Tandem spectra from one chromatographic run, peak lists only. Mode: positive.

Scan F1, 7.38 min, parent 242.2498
strong (>30%): 242.252
medium (5-30%): 193.042 137.098 197.993
weak (<5%): 221.890 190.998

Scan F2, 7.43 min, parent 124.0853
strong (>30%): 124.088
weak (<5%): 83.059

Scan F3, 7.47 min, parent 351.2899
strong (>30%): 351.289
medium (5-30%): 349.200
weak (<5%): 116.957 165.060 186.226 208.103 151.098 349.266 349.291 136.046 349.231 80.938 191.008 209.081 327.161 331.301 210.196 201.060 321.149

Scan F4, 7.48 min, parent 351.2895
strong (>30%): 351.289
medium (5-30%): 306.283 349.195 226.958 349.317 101.045 109.031 249.107 258.897 331.901
weak (<5%): 264.268 348.200 107.967 184.079 95.019 142.937 135.117 216.096 292.293

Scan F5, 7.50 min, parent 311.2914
strong (>30%): 270.281
medium (5-30%): 271.292 135.120 213.186
weak (<5%): 97.065 270.228 274.093 293.299 240.270 283.171 109.103 98.068 111.117 181.935 240.871 256.058 253.202 95.087 309.290 97.100 309.130 169.130 293.204 85.101 191.173 247.228 265.251 268.956 168.193 272.287

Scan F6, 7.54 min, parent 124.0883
strong (>30%): 124.089
weak (<5%): 83.065 116.971

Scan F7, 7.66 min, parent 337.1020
strong (>30%): 97.067 221.218 83.088 100.052 166.981 335.266 123.080 223.101 273.225 279.210 301.294

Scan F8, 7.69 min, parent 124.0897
strong (>30%): 124.088
weak (<5%): 83.062 82.944 84.047

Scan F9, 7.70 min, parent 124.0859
strong (>30%): 124.088
weak (<5%): 81.065 84.044

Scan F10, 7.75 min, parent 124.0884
strong (>30%): 124.087
weak (<5%): 116.971 107.060 83.065

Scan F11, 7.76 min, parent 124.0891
strong (>30%): 124.088
weak (<5%): 83.063 115.953

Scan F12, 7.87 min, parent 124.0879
strong (>30%): 124.087
weak (<5%): 83.062 98.058 116.950

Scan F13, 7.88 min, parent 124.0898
strong (>30%): 124.087
weak (<5%): 81.045 107.060 116.972 83.060 115.965 84.041

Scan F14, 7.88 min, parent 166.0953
strong (>30%): 166.097 124.088
medium (5-30%): 125.091 107.062 150.072 83.058
weak (<5%): 80.945

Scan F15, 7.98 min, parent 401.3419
strong (>30%): 401.337 399.314
medium (5-30%): 142.027 111.115 343.143 125.004 159.124 184.073 207.210 252.880 257.237 399.195 135.005 123.119 135.082 219.213 284.810 180.887 375.902 210.139 301.016 235.041 261.226 338.992 101.096
weak (<5%): 162.914 184.889 263.113 286.841 384.748 132.103 173.133

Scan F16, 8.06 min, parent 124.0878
strong (>30%): 124.088
weak (<5%): 116.974 84.055

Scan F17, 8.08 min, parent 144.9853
strong (>30%): 121.967
medium (5-30%): 144.984 102.070 135.962 124.005 132.072 86.070 103.955

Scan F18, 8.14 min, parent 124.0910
strong (>30%): 124.088
weak (<5%): 79.055 84.059 117.959 83.058 116.975 108.064

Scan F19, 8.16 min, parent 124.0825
strong (>30%): 83.060 116.978

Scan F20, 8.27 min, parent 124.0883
strong (>30%): 124.087
weak (<5%): 108.134 116.969 115.964 84.056 107.059 83.058 97.030

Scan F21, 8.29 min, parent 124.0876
strong (>30%): 124.087
weak (<5%): 86.928

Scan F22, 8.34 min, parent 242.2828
strong (>30%): 242.287
medium (5-30%): 197.990 235.903 184.886
weak (<5%): 201.131

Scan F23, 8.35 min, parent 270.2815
strong (>30%): 270.282
medium (5-30%): 230.137 97.096 227.174 180.078 189.042 253.184 254.212 202.899 168.038

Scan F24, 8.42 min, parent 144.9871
strong (>30%): 121.967
medium (5-30%): 123.971 131.961
weak (<5%): 139.985 117.985 104.042 85.039 136.979

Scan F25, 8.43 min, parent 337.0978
strong (>30%): 169.038 335.296 137.092 146.913 95.091 290.890 257.260 184.174 82.942 279.121 170.031 184.893 255.959 275.082 140.071 260.869

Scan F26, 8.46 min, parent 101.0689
strong (>30%): 101.071
weak (<5%): 89.002 83.086

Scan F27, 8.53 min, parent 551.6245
strong (>30%): 298.346 184.889 190.906 299.355 549.353 380.893
medium (5-30%): 402.751 501.911 192.912 242.854 282.280 546.096 117.088 296.328 384.729 319.817 219.179 252.887 476.027 353.029 380.741 523.781 185.056 197.075 216.062 283.287 516.232 546.694 175.156 296.230 467.241 285.892

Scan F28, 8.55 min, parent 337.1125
strong (>30%): 335.166 186.888 177.165 125.097 169.030 321.306 236.877 206.077 317.008 216.914 317.306 133.099

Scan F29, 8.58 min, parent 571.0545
strong (>30%): 571.053
medium (5-30%): 568.559 184.889 81.034 273.183 336.933 157.106 569.434 118.095 248.159 247.824 528.226 402.454 390.185 486.709
weak (<5%): 360.985 568.404 241.991 244.168 282.280 487.329 302.202 244.209 367.211 569.256 175.099 567.391 97.103 443.068 446.704 506.768

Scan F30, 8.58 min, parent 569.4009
strong (>30%): 517.200 284.813 247.836 81.032 447.711 531.006 567.352 235.084 390.854 186.126 202.098 297.328 508.542 184.889 212.076 369.236 566.532 300.298 354.805 327.340 336.948 340.782 498.127 567.554 117.096 179.068 321.919 409.873 457.794

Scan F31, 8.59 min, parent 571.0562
strong (>30%): 571.052
medium (5-30%): 300.289 568.576 215.149 158.972 331.232 235.916 165.913 546.050
weak (<5%): 295.119 402.826 331.731 363.190 109.106 516.345 117.090 486.815 467.814 569.394 186.129 199.145 302.962 342.719 347.803 355.816 568.398 323.313 336.836

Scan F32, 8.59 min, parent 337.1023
strong (>30%): 337.104
medium (5-30%): 169.031 190.916 241.045 255.996 330.898 335.062
weak (<5%): 335.245 298.318 335.204 229.089 152.006 217.877 256.262 327.911 181.088 193.125 279.116

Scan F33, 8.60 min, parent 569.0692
strong (>30%): 282.278 352.799 484.436 247.831 299.303 81.032 403.212 569.063 209.259 215.141 342.776 147.012 302.207 324.284 387.230 430.279 101.072 186.121 371.245 563.382 567.219 283.285 310.321 208.917 266.275 430.911 458.316 118.090 135.103 169.036 190.902 244.172 321.200 448.307 565.921 566.535

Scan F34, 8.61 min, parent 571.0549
strong (>30%): 571.054
medium (5-30%): 81.033 568.575
weak (<5%): 569.401 248.159 300.297 267.170 118.092 273.194 330.195 445.290 553.159 562.704 233.173 349.881 82.947 117.093 341.914 175.136 547.978 297.955 336.982 346.792 400.936 200.939 457.754 371.246

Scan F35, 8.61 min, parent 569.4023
strong (>30%): 186.124 233.178 233.926 215.148 566.558 567.529 301.279 193.129 311.298 282.288 382.352 184.887 567.371 255.052 336.958 453.880 448.950 298.294 536.432 175.140 190.021 244.167 529.351 101.095 517.379
medium (5-30%): 303.203 399.112 428.193 476.877 119.073

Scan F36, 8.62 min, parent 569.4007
strong (>30%): 117.093 175.134 291.221 101.106 360.774 283.271 345.197 416.275 177.112 490.404 566.110 424.738 302.826 431.008 226.966 567.858 468.307 487.320 93.070 255.141 302.101 487.759 233.890

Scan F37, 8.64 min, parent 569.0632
strong (>30%): 186.127 233.174 567.434 282.278 284.812 566.565 215.146 284.291 352.801 157.101 567.552 174.070 281.268 363.918 186.101 252.874 285.816 310.311 232.955 546.624 564.058 211.061 273.694 400.268 400.737

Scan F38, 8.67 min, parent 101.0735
strong (>30%): 101.072
medium (5-30%): 83.085

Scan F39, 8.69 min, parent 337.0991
strong (>30%): 335.186 221.203 213.112 139.145 108.090 169.101 297.107 335.216 327.922 217.032 225.919 295.171

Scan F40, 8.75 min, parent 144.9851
strong (>30%): 121.966
medium (5-30%): 144.982 131.962
weak (<5%): 122.971 85.038 122.026 103.953 116.971 105.049

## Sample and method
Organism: Homo sapiens
MS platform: impact
Study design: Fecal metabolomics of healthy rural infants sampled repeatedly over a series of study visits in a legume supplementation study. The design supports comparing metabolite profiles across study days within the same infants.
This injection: clinical group: healthy; method: C18 reverse phase, ESI positive, Maxis Impact HD; extract: ethanol-water (9:1); time: day 24; material: feces
Project: Malawi Legume Study
Keywords: Stool, metabolomics
